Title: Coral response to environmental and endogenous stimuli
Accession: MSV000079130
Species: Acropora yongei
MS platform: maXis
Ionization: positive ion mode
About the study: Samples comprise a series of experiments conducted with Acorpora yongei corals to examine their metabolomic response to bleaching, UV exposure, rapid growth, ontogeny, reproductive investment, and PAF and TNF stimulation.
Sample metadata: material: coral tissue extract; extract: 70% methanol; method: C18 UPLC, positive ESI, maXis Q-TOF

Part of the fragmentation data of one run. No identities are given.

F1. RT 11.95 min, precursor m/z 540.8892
peak_mz,RelativeIntensity
413.273,11.2
407.998,15.0
375.177,11.7
349.199,11.4
338.153,15.8
337.056,11.7
333.195,14.4
275.208,10.9
269.856,14.4
269.307,13.4
266.051,12.5
226.950,13.9
205.104,11.4
201.954,20.7
200.952,100.0
197.979,12.8
175.957,15.0
173.076,17.2
158.964,12.8
135.009,11.2
132.989,14.7
104.990,11.2

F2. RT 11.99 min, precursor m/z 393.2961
peak_mz,RelativeIntensity
393.293,37.8
375.166,64.9
347.183,43.2
334.191,60.8
325.165,56.8
312.318,59.5
303.220,48.6
292.957,48.6
282.165,55.4
261.131,70.3
228.013,91.9
219.137,100.0
179.142,58.1
176.145,44.6
158.968,93.2
150.129,59.5
149.027,39.2

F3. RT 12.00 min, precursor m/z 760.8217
peak_mz,RelativeIntensity
584.894,14.8
547.452,14.0
540.888,17.7
523.597,14.0
421.908,14.2
421.237,18.3
420.888,14.8
369.888,14.2
362.925,15.1
359.902,13.7
354.894,14.0
353.910,14.2
352.898,28.8
336.928,17.2
294.939,18.0
270.982,15.1
227.948,13.7
226.953,100.0
216.922,25.6
209.076,14.0
174.948,14.2
158.964,26.2

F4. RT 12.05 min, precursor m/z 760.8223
peak_mz,RelativeIntensity
592.818,13.9
556.862,17.7
556.831,14.5
532.878,16.6
472.892,23.1
462.871,15.0
430.920,13.1
404.922,12.9
368.882,16.4
362.922,30.0
352.892,27.3
323.194,15.0
270.982,14.2
244.955,19.3
243.950,12.9
228.007,16.1
227.959,17.4
226.951,100.0
221.115,15.0
200.952,47.7
197.976,12.9
184.072,12.9

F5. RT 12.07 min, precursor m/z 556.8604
peak_mz,RelativeIntensity
555.358,12.5
554.884,12.8
529.213,17.2
516.507,13.4
516.431,12.2
346.864,17.5
342.080,15.0
297.034,15.9
294.980,12.8
294.941,14.7
279.150,13.1
270.932,12.2
256.064,18.8
254.954,12.5
226.951,76.6
218.920,18.8
216.925,100.0
200.948,50.9
175.027,13.1
158.964,52.5
148.932,11.9
90.973,15.0

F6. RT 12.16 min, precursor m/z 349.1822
peak_mz,RelativeIntensity
349.183,100.0
347.246,9.0
333.210,9.6
331.193,8.0
293.103,8.4
265.036,11.2
239.138,11.4
218.036,5.4
150.122,11.4

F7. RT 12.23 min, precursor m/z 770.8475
peak_mz,RelativeIntensity
703.167,5.0
472.910,5.3
432.926,5.5
430.908,23.9
429.842,5.2
363.927,5.7
362.926,31.6
355.892,5.0
314.040,5.5
294.936,7.5
268.925,4.8
246.087,5.1
243.935,5.4
233.074,5.3
228.957,5.2
227.955,5.9
226.952,100.0
200.950,10.3
184.070,13.5
161.128,4.7
158.964,18.0
150.127,5.2

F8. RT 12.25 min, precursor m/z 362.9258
peak_mz,RelativeIntensity
361.223,19.0
353.919,22.4
347.175,21.6
305.163,21.3
299.082,17.2
241.031,17.5
240.062,29.1
232.059,77.2
230.057,16.4
228.030,18.7
226.949,59.7
187.127,15.7
179.145,24.6
167.076,15.7
158.964,100.0
136.108,15.7
123.120,20.5
123.080,23.1
121.099,22.8
111.119,14.9
104.966,16.0
90.978,39.6

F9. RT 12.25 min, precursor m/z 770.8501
peak_mz,RelativeIntensity
504.873,4.5
498.904,13.0
481.141,4.3
453.185,4.2
432.928,4.6
432.858,4.2
430.912,22.1
363.922,4.2
362.924,50.9
357.105,4.8
336.931,4.2
294.937,20.5
291.871,4.2
268.935,4.6
227.954,12.2
226.950,100.0
216.928,4.4
200.954,9.8
184.073,15.4
158.963,14.1
151.128,5.4
129.986,4.2

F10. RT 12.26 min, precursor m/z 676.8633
peak_mz,RelativeIntensity
673.510,10.6
616.561,9.6
589.890,11.1
469.673,9.4
447.905,12.3
445.213,11.7
435.242,11.7
430.914,11.5
404.902,11.5
398.932,12.3
393.291,11.3
362.954,11.9
344.865,10.4
338.951,11.7
336.922,41.6
282.950,13.1
266.967,13.1
243.959,14.2
226.949,11.9
200.952,100.0
106.953,9.8
58.887,9.6

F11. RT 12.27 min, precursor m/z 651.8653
peak_mz,RelativeIntensity
650.287,13.7
649.647,15.0
555.447,14.4
519.288,14.7
380.212,15.9
379.909,15.0
379.405,22.5
310.934,39.4
309.135,16.2
263.195,15.3
245.117,15.9
244.927,16.6
243.944,30.0
242.940,18.8
235.123,14.7
226.951,100.0
200.975,16.9
200.948,21.6
175.952,16.6
158.963,60.3
130.002,16.9
107.962,16.9

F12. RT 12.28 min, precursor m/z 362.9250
peak_mz,RelativeIntensity
361.183,27.0
360.268,27.5
305.160,18.5
271.159,22.5
268.290,19.5
233.062,20.0
232.056,27.0
231.058,36.5
230.091,21.0
230.060,100.0
229.795,22.0
229.087,19.5
226.951,23.5
203.097,19.5
179.148,33.0
163.120,19.0
162.133,21.5
159.966,21.5
158.965,72.0
150.130,22.0
149.143,18.5
148.117,20.0

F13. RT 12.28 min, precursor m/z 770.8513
peak_mz,RelativeIntensity
767.485,6.2
709.387,6.5
658.628,7.1
524.896,6.5
498.901,11.2
497.829,6.8
443.905,6.2
431.912,14.2
430.918,18.2
385.267,6.8
381.060,9.5
364.943,6.3
362.925,47.5
298.116,7.1
294.937,24.9
227.950,8.0
226.992,7.5
226.951,100.0
200.956,7.1
184.075,13.8
150.127,7.0
115.077,6.8

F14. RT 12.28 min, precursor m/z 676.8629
peak_mz,RelativeIntensity
540.910,19.7
473.897,12.9
472.899,18.2
430.909,18.7
407.023,14.6
406.938,23.7
405.927,12.9
404.917,42.7
402.958,14.4
393.304,11.9
380.252,12.9
378.930,12.4
362.928,14.9
336.928,100.0
270.972,18.7
268.946,13.9
266.964,14.6
243.945,13.4
227.160,12.1
226.953,27.3
201.958,14.9
200.955,32.3

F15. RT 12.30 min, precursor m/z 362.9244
peak_mz,RelativeIntensity
361.263,19.6
361.234,17.2
345.118,11.0
321.191,19.6
278.098,14.4
253.077,12.0
242.065,15.5
240.050,19.9
231.068,15.8
230.094,21.0
230.062,44.7
226.948,13.1
214.047,13.4
191.104,19.2
179.146,25.4
160.939,12.0
158.965,100.0
148.110,15.5
122.034,7.6
121.106,17.9
90.974,31.6
88.038,7.9

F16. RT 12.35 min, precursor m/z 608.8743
peak_mz,RelativeIntensity
605.424,10.8
605.338,9.5
557.547,6.5
456.233,6.3
378.926,6.5
362.921,6.4
339.055,7.1
338.933,10.3
336.933,23.3
321.126,8.1
309.007,7.8
270.979,9.9
269.105,7.5
268.951,6.8
265.961,7.3
226.953,28.8
200.953,100.0
197.975,11.9
191.071,7.1
158.964,12.4
129.988,9.3
118.971,9.6

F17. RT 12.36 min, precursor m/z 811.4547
peak_mz,RelativeIntensity
811.466,58.3
642.824,30.9
551.455,16.7
540.888,21.6
472.900,22.5
447.907,22.8
437.334,15.7
423.221,17.3
407.019,18.2
385.236,15.7
336.929,66.4
317.893,17.9
295.945,17.6
268.965,18.5
265.962,31.2
244.928,16.4
226.953,25.6
200.950,40.7
158.966,21.3
151.132,30.9
150.127,100.0
135.107,18.5

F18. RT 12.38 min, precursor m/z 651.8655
peak_mz,RelativeIntensity
628.794,20.0
470.853,26.4
451.121,27.7
363.934,28.6
324.226,29.1
311.015,21.8
310.149,20.9
294.941,62.3
267.134,21.8
264.185,24.1
258.120,26.4
245.037,20.0
243.938,67.3
242.957,30.4
228.964,27.3
226.952,100.0
200.952,24.1
187.038,22.7
176.976,20.5
174.959,26.4
165.076,26.8
158.964,43.2

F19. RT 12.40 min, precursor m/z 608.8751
peak_mz,RelativeIntensity
474.310,7.6
437.223,8.6
404.918,7.1
394.905,5.6
361.066,7.3
336.924,31.0
334.964,6.8
333.952,6.6
271.980,7.3
268.944,10.9
226.950,18.5
226.843,9.4
216.924,7.4
201.953,5.6
200.982,7.3
200.953,100.0
197.976,7.9
179.074,7.9
173.124,7.4
158.964,8.9
135.005,5.8
132.990,6.8

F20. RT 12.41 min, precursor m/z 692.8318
peak_mz,RelativeIntensity
690.646,18.3
680.846,19.7
678.849,16.6
676.916,16.2
674.665,17.2
659.784,16.2
651.854,17.6
570.873,19.4
498.888,18.3
488.872,29.6
441.302,21.5
431.900,18.0
422.900,33.8
420.882,53.9
404.930,18.3
353.922,26.8
352.899,40.5
340.049,18.0
294.935,16.2
226.950,100.0
218.919,16.6
216.932,28.2

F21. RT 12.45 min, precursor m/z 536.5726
peak_mz,RelativeIntensity
536.576,100.0
534.556,11.0
463.291,7.5
387.289,10.7
375.243,13.0
359.049,15.0
344.267,15.5
333.017,7.5
299.306,13.0
288.890,11.2
284.291,13.0
282.295,10.7
270.982,13.5
270.324,13.7
265.959,13.2
256.963,13.5
230.928,7.8
226.947,8.3
218.089,12.5
200.954,12.5
197.979,11.0
130.011,16.5

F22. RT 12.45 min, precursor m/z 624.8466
peak_mz,RelativeIntensity
605.420,12.8
512.473,13.3
511.329,18.8
386.267,13.0
374.907,17.4
356.200,12.5
355.145,12.2
340.342,12.2
336.920,16.3
294.300,13.6
281.286,12.8
269.938,14.7
251.133,18.2
243.942,22.0
232.188,13.6
226.954,100.0
218.917,26.9
216.923,48.1
200.952,33.2
158.962,27.2
142.970,13.9
107.964,14.1

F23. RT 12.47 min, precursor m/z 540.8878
peak_mz,RelativeIntensity
539.264,7.6
538.580,13.5
537.577,14.2
473.837,8.0
471.241,6.9
420.874,6.5
391.176,10.8
346.198,7.4
294.939,8.1
276.127,6.4
270.969,7.1
268.961,10.3
247.169,11.3
226.954,8.5
218.934,7.8
201.950,9.2
200.953,100.0
197.971,15.0
175.088,9.9
158.965,10.3
135.000,9.9
129.993,8.1

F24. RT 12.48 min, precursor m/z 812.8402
peak_mz,RelativeIntensity
744.851,17.7
677.826,21.0
673.868,22.5
550.292,20.7
540.886,50.3
507.166,17.7
488.869,18.8
472.899,31.2
404.919,61.2
402.961,20.3
391.901,24.3
340.915,18.5
336.923,58.3
311.015,21.0
278.171,17.7
268.935,18.5
265.980,26.8
226.952,79.7
200.953,18.1
158.961,19.2
151.130,28.3
150.128,100.0

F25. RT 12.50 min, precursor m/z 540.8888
peak_mz,RelativeIntensity
539.340,23.3
539.222,18.6
538.589,27.6
538.363,14.3
383.877,12.7
347.050,11.2
340.225,12.4
285.309,18.6
268.961,13.7
265.964,15.5
265.143,16.5
256.278,14.6
226.950,12.4
225.114,16.8
200.951,100.0
197.982,14.0
177.089,16.1
174.951,10.9
158.964,27.3
150.063,14.0
135.004,23.3
134.020,11.5

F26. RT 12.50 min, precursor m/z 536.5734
peak_mz,RelativeIntensity
536.572,100.0
534.289,10.9
519.484,10.7
505.330,12.1
468.217,9.8
466.333,9.1
388.092,9.4
387.171,10.0
338.919,14.1
320.235,11.4
285.289,10.3
284.285,16.7
271.326,9.8
245.030,9.4
218.922,8.5
217.123,11.4
216.927,12.5
210.113,10.7
200.956,16.1
181.084,10.0
158.962,12.5
107.045,16.5

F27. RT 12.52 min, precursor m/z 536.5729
peak_mz,RelativeIntensity
536.571,100.0
533.336,8.7
497.317,9.1
491.388,8.9
489.396,7.6
437.100,8.4
403.152,8.0
399.206,6.6
354.017,9.3
344.130,8.7
343.178,8.6
337.027,7.3
282.278,8.0
268.938,10.4
268.305,7.5
267.071,8.7
265.953,7.8
230.928,9.7
226.948,10.4
200.955,7.3
197.972,15.1
129.986,9.7

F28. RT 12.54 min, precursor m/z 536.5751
peak_mz,RelativeIntensity
536.571,100.0
516.382,4.4
406.890,8.2
394.889,6.5
381.818,6.7
379.162,5.1
303.126,6.1
284.282,6.3
279.158,6.3
269.134,6.0
265.961,4.9
257.069,9.9
254.281,5.8
249.911,7.3
226.944,9.2
200.951,16.7
195.008,6.5
174.956,8.0
173.079,7.4
158.963,14.6
135.000,3.9
129.984,5.2

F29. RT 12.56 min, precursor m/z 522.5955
peak_mz,RelativeIntensity
522.595,100.0
519.385,4.3
478.226,3.8
466.204,3.9
435.289,4.4
401.166,3.9
392.046,5.5
387.218,5.7
385.173,4.0
371.175,5.4
349.903,5.4
341.169,5.9
336.980,5.4
299.913,4.2
265.127,6.3
226.955,9.5
181.942,5.7
158.961,3.7
137.062,5.2
132.985,4.1
124.032,4.7
118.967,4.2

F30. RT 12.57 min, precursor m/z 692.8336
peak_mz,RelativeIntensity
598.862,14.9
555.190,15.2
537.939,18.7
527.005,17.1
481.876,15.5
404.916,14.9
362.928,26.9
356.215,14.9
354.891,26.9
353.916,17.7
352.894,42.4
336.955,29.4
336.930,19.3
268.952,16.8
265.967,18.0
228.948,19.6
226.949,100.0
217.948,18.4
217.103,21.2
216.922,55.7
211.035,14.6
200.951,36.7

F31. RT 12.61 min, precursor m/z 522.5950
peak_mz,RelativeIntensity
522.599,100.0
520.815,10.4
520.370,5.8
465.359,5.6
451.151,7.9
419.226,7.2
404.325,6.7
393.214,7.4
385.287,8.3
384.092,6.8
381.192,7.2
375.255,7.6
372.170,5.9
370.877,7.0
319.012,10.6
250.144,8.1
243.131,10.4
235.994,8.6
226.951,16.9
216.924,8.8
207.959,8.8
200.949,9.5

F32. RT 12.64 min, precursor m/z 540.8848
peak_mz,RelativeIntensity
539.247,10.8
537.570,15.3
482.264,14.6
437.279,12.7
407.066,16.5
380.919,11.7
314.957,13.6
301.064,11.7
293.137,11.5
268.951,11.0
265.963,12.4
251.032,10.8
243.018,14.8
233.116,11.5
226.950,21.8
200.950,100.0
197.973,11.2
197.120,13.2
193.117,13.4
190.870,14.6
135.003,12.2
133.992,13.9

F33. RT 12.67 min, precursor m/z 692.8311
peak_mz,RelativeIntensity
509.744,14.7
508.047,15.5
447.895,17.4
403.012,16.6
362.935,15.5
355.928,16.0
354.896,21.5
352.899,27.2
350.278,17.9
336.925,23.9
294.937,23.9
285.933,14.1
254.109,15.2
228.123,17.4
226.950,100.0
218.915,15.2
216.922,25.3
200.952,26.1
151.130,17.1
150.126,20.9
134.995,15.5
133.987,14.4

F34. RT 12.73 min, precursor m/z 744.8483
peak_mz,RelativeIntensity
674.441,15.3
472.924,17.9
448.942,18.8
447.910,16.9
443.347,17.6
439.263,15.0
404.908,39.3
401.943,19.2
354.103,18.2
340.107,18.5
337.936,17.6
336.928,68.1
302.970,17.9
274.947,20.8
270.972,36.1
268.937,18.2
265.963,22.0
263.228,19.2
226.951,36.7
201.950,16.3
200.952,100.0
193.200,15.3

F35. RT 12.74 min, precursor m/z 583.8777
peak_mz,RelativeIntensity
581.520,13.0
581.366,11.9
547.344,15.8
472.910,15.3
381.036,12.4
379.917,16.1
378.902,22.9
353.089,15.3
331.950,12.1
311.925,14.1
311.014,12.1
295.945,13.3
294.943,37.8
260.883,14.7
244.965,11.9
243.942,55.9
226.950,100.0
222.101,13.3
175.956,17.5
158.962,16.9
107.968,13.3
90.979,16.4

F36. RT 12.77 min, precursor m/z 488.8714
peak_mz,RelativeIntensity
487.352,24.9
486.374,14.3
473.353,17.6
377.263,16.3
358.198,14.0
355.139,14.3
346.843,14.3
342.108,17.9
319.062,20.9
317.188,15.9
305.210,21.9
284.907,14.6
273.146,15.0
226.948,66.1
226.220,19.9
218.918,15.6
216.922,46.5
200.960,35.9
158.964,100.0
135.068,15.3
129.987,17.9
104.109,14.6

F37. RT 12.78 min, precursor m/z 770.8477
peak_mz,RelativeIntensity
770.857,5.2
768.770,5.1
651.990,4.5
598.857,4.9
555.190,4.2
530.849,5.4
431.922,5.2
430.915,12.6
379.942,5.0
363.939,4.5
362.926,32.6
336.926,4.2
294.939,26.0
265.970,4.6
228.959,4.9
227.959,9.0
226.951,100.0
216.918,4.2
184.073,9.7
169.063,5.4
158.964,14.1
158.815,5.2

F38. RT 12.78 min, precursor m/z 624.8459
peak_mz,RelativeIntensity
622.432,15.5
366.181,16.4
353.149,14.6
352.906,14.0
341.371,13.1
336.917,15.5
335.185,15.2
321.244,17.9
286.969,14.0
285.064,19.3
278.270,17.0
271.015,16.4
243.938,16.7
227.955,24.1
226.954,100.0
218.913,15.8
217.103,13.4
217.081,15.2
216.923,58.9
200.952,48.8
158.958,16.1
135.010,17.9

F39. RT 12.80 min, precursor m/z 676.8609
peak_mz,RelativeIntensity
659.157,15.7
635.888,17.4
540.882,15.7
472.947,17.1
472.903,58.5
406.933,19.7
405.908,16.7
404.919,100.0
338.931,18.4
337.934,28.1
336.927,82.3
317.927,23.4
298.975,15.7
270.984,18.4
268.936,20.4
265.960,16.1
226.949,41.8
201.955,38.8
200.950,47.2
158.965,15.4
150.126,19.7
135.001,19.1

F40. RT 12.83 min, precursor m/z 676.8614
peak_mz,RelativeIntensity
674.389,9.7
673.333,14.5
599.873,9.7
540.893,12.1
498.898,9.9
472.907,14.5
469.922,12.6
446.899,12.1
404.913,43.2
401.935,13.0
362.909,9.7
360.808,10.8
338.932,10.6
336.926,100.0
298.968,11.7
294.938,9.9
289.191,11.9
270.978,12.3
227.955,10.4
226.951,35.7
200.951,55.3
135.100,10.6

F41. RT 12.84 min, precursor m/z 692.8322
peak_mz,RelativeIntensity
690.151,31.0
663.923,14.9
547.884,14.6
540.896,23.8
519.860,15.5
490.908,17.7
420.891,26.6
385.278,14.9
355.891,16.4
352.905,13.9
352.879,19.5
336.923,18.6
294.938,18.0
270.977,13.6
243.944,31.0
226.950,100.0
218.195,15.8
216.953,18.3
216.920,51.1
200.954,58.5
158.963,33.7
145.962,16.7

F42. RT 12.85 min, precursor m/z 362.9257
peak_mz,RelativeIntensity
361.243,14.8
344.222,17.1
307.158,13.5
305.170,11.0
263.205,17.1
255.075,15.2
249.147,16.8
242.053,27.1
241.060,20.0
240.049,30.6
235.092,13.9
232.055,12.3
231.061,12.6
230.059,45.5
226.957,47.7
225.035,14.5
158.962,100.0
151.128,23.2
148.107,20.0
119.091,32.6
104.970,17.4
90.976,37.4

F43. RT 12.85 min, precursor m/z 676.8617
peak_mz,RelativeIntensity
674.395,16.3
584.874,15.7
474.945,14.9
473.905,13.1
472.904,16.9
469.919,12.6
447.918,13.4
446.933,17.7
430.920,16.6
407.142,13.1
406.957,16.0
404.916,29.2
362.919,14.0
337.934,22.9
336.929,100.0
268.947,16.3
242.916,14.6
226.953,32.6
201.947,14.6
200.952,49.1
158.959,14.3
150.129,15.7

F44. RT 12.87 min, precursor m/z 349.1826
peak_mz,RelativeIntensity
349.184,100.0
347.175,10.5
323.151,10.2
322.086,13.1
217.044,7.7
133.060,13.4

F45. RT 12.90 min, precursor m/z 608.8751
peak_mz,RelativeIntensity
605.449,7.3
565.776,9.4
483.296,7.9
466.865,8.3
446.916,8.0
404.926,9.4
378.919,7.7
345.205,9.5
336.930,19.8
326.267,7.0
310.842,8.8
281.132,9.1
279.194,8.0
268.061,7.7
255.126,8.0
249.153,7.6
226.950,13.8
204.099,7.3
201.956,9.2
200.953,100.0
158.967,7.3
148.927,9.2

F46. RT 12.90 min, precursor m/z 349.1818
peak_mz,RelativeIntensity
349.185,100.0
347.431,4.9
329.063,17.0
293.145,17.3
287.822,16.4
267.052,16.7
231.061,9.6
184.206,16.1
149.126,10.5

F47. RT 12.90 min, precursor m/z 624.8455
peak_mz,RelativeIntensity
622.411,8.8
621.404,9.7
507.134,9.4
385.833,8.6
362.932,9.2
357.139,8.4
353.145,8.8
340.356,18.3
315.183,10.1
311.295,10.5
295.113,9.9
294.940,9.6
287.984,10.3
283.962,10.1
253.102,8.8
227.958,9.0
226.950,100.0
218.922,10.3
216.923,58.3
200.950,43.5
159.963,9.7
153.055,9.4

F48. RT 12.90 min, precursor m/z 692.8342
peak_mz,RelativeIntensity
423.269,11.7
421.351,11.1
420.876,10.8
404.939,19.5
404.905,13.9
401.923,11.3
362.925,15.6
353.914,13.0
352.899,43.8
338.932,12.4
336.935,34.3
311.298,12.1
294.935,18.4
285.933,12.4
284.996,12.6
268.935,11.5
226.952,100.0
224.964,12.8
218.923,13.7
216.921,34.3
200.953,37.1
187.004,11.1

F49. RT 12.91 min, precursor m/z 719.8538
peak_mz,RelativeIntensity
659.561,18.2
658.856,20.7
499.103,15.2
430.929,16.3
419.327,19.1
395.248,15.2
393.311,15.7
362.927,37.6
362.894,16.8
321.261,18.5
313.000,15.7
311.918,18.8
310.929,22.4
247.090,15.2
244.955,18.8
243.942,51.7
242.930,43.4
227.955,18.5
226.951,100.0
200.955,26.2
158.963,28.7
106.949,14.9

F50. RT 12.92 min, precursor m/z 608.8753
peak_mz,RelativeIntensity
547.359,7.0
434.924,8.2
412.222,9.5
408.083,7.1
394.896,8.8
378.930,10.4
375.212,8.0
352.899,7.5
336.927,32.2
336.206,6.8
334.952,9.0
270.981,9.7
268.941,17.9
267.098,10.5
249.223,8.5
242.938,7.5
226.954,22.8
201.958,20.2
200.952,100.0
158.970,7.5
150.124,9.4
132.999,10.0

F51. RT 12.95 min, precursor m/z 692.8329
peak_mz,RelativeIntensity
690.637,22.0
479.860,18.0
430.937,17.0
421.904,25.3
420.892,24.7
356.415,19.3
353.911,18.0
353.045,18.0
352.900,41.7
311.306,18.0
294.939,31.7
266.968,18.0
264.266,17.7
247.198,18.7
227.956,18.3
226.952,100.0
218.927,18.3
217.922,17.0
216.923,57.7
200.953,72.3
193.192,18.7
158.966,25.0

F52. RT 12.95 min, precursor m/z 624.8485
peak_mz,RelativeIntensity
504.888,11.5
476.888,11.8
401.932,11.5
379.159,10.8
366.894,10.8
355.075,13.0
354.880,11.0
354.145,12.7
341.364,12.5
311.295,11.5
299.882,12.5
296.226,12.5
294.947,12.0
269.099,10.8
268.956,15.0
226.952,100.0
220.022,11.0
218.922,25.7
216.924,46.1
200.952,11.3
158.961,34.3
90.981,11.8

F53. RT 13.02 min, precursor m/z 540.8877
peak_mz,RelativeIntensity
538.469,8.5
422.254,13.5
418.993,9.4
407.191,14.8
390.047,20.8
380.931,16.7
353.208,11.0
353.115,11.0
334.963,13.8
275.162,9.1
270.972,12.3
227.010,10.4
226.948,27.7
218.921,15.7
216.912,16.7
208.892,10.4
206.892,12.3
201.955,17.9
200.951,100.0
158.966,27.4
135.005,16.7
129.988,18.2

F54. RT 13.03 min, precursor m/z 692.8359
peak_mz,RelativeIntensity
690.694,15.8
689.518,15.5
646.846,17.1
612.772,18.4
533.282,15.8
404.947,22.2
367.183,18.0
366.908,19.0
353.921,22.2
352.896,28.8
336.928,21.2
294.956,18.4
291.905,14.9
265.967,15.5
226.952,100.0
222.870,17.7
218.919,16.1
217.927,15.5
216.925,21.5
209.082,23.7
200.954,23.4
158.961,30.1

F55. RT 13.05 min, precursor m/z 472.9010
peak_mz,RelativeIntensity
471.327,31.1
451.332,71.1
370.217,56.7
274.116,36.7
269.046,34.4
255.126,57.8
230.058,36.7
226.947,44.4
202.060,50.0
200.949,100.0
158.973,58.9
150.129,43.3
146.113,43.3
135.007,50.0
132.964,57.8
129.991,37.8
97.876,64.5

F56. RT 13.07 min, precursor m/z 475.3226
peak_mz,RelativeIntensity
475.326,100.0
473.195,2.5
469.153,2.5
442.669,3.0
435.160,3.3
403.301,2.8
399.219,2.5
399.187,4.8
369.146,2.2
358.164,2.8
340.908,2.2
261.015,2.3
249.154,2.1
235.102,2.6
227.220,3.2
226.956,2.1
201.953,3.7
200.954,14.1
162.047,3.6
158.958,2.7
135.010,4.4
107.966,3.7

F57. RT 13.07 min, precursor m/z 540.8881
peak_mz,RelativeIntensity
511.793,9.4
507.776,8.9
476.353,12.5
362.944,11.9
337.938,9.2
316.146,9.2
310.929,13.6
270.979,11.2
268.955,12.3
267.082,13.6
266.968,14.3
236.955,9.6
226.947,36.5
216.930,8.7
201.958,13.0
200.953,100.0
197.974,23.0
190.925,11.6
174.951,12.1
158.961,10.7
144.925,9.8
135.002,21.3

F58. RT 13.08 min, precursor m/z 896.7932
peak_mz,RelativeIntensity
761.861,27.9
760.971,20.9
760.822,46.2
694.821,34.2
693.528,21.5
692.839,41.1
641.881,19.6
634.884,18.0
626.989,16.5
626.817,18.4
624.851,29.4
556.858,42.1
430.923,15.5
422.893,17.1
420.878,16.5
393.301,16.8
362.923,38.9
353.093,15.5
336.932,15.8
306.905,18.7
226.998,17.4
226.951,100.0

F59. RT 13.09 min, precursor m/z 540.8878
peak_mz,RelativeIntensity
539.298,7.8
475.342,11.6
463.345,6.3
439.382,5.6
434.913,6.2
370.890,6.2
367.201,5.2
336.929,10.1
310.920,7.2
306.899,5.6
292.870,5.8
236.904,6.1
226.953,20.5
222.118,7.3
200.991,7.8
200.954,100.0
197.211,5.8
174.957,6.3
173.119,5.8
173.072,6.7
158.962,17.8
90.976,6.7

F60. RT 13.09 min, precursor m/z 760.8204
peak_mz,RelativeIntensity
734.808,11.1
488.878,15.7
472.905,15.7
472.899,12.2
430.916,9.1
420.888,26.3
404.917,15.2
391.367,10.2
362.931,46.7
352.904,18.6
338.965,12.0
336.930,27.4
295.940,10.7
228.962,10.7
227.953,9.5
226.951,100.0
216.924,21.1
208.948,8.9
201.960,10.9
200.952,15.7
184.065,9.5
158.965,16.6

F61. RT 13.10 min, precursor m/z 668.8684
peak_mz,RelativeIntensity
634.897,15.1
567.904,14.7
566.889,21.1
566.831,8.2
530.865,10.7
498.906,26.0
472.930,7.8
466.885,8.0
462.863,11.1
447.900,12.6
430.913,38.4
404.916,14.3
396.876,14.6
394.890,14.9
381.299,8.6
362.930,55.3
336.927,17.4
328.893,10.4
326.902,8.2
226.953,100.0
200.953,14.9
158.968,17.5

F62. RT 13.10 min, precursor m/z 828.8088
peak_mz,RelativeIntensity
680.823,15.4
624.858,26.4
615.060,17.0
572.862,15.6
556.869,21.8
502.916,15.1
498.893,23.7
489.907,23.7
488.882,36.6
430.909,46.4
422.886,29.6
420.886,57.4
404.915,38.0
394.883,18.3
362.930,44.8
354.892,41.8
352.903,43.4
294.938,21.6
244.998,15.6
226.952,100.0
216.919,26.1
200.955,18.3

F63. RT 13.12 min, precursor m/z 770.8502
peak_mz,RelativeIntensity
702.860,4.7
634.880,4.0
608.845,3.7
566.897,7.8
552.274,3.5
499.826,3.9
498.906,6.3
490.857,3.6
431.920,4.4
430.969,5.9
430.916,39.3
395.206,3.9
362.928,60.2
294.937,4.7
228.955,4.6
227.953,9.7
226.952,100.0
200.955,3.4
184.077,7.0
176.936,3.6
158.963,16.4
90.978,3.3
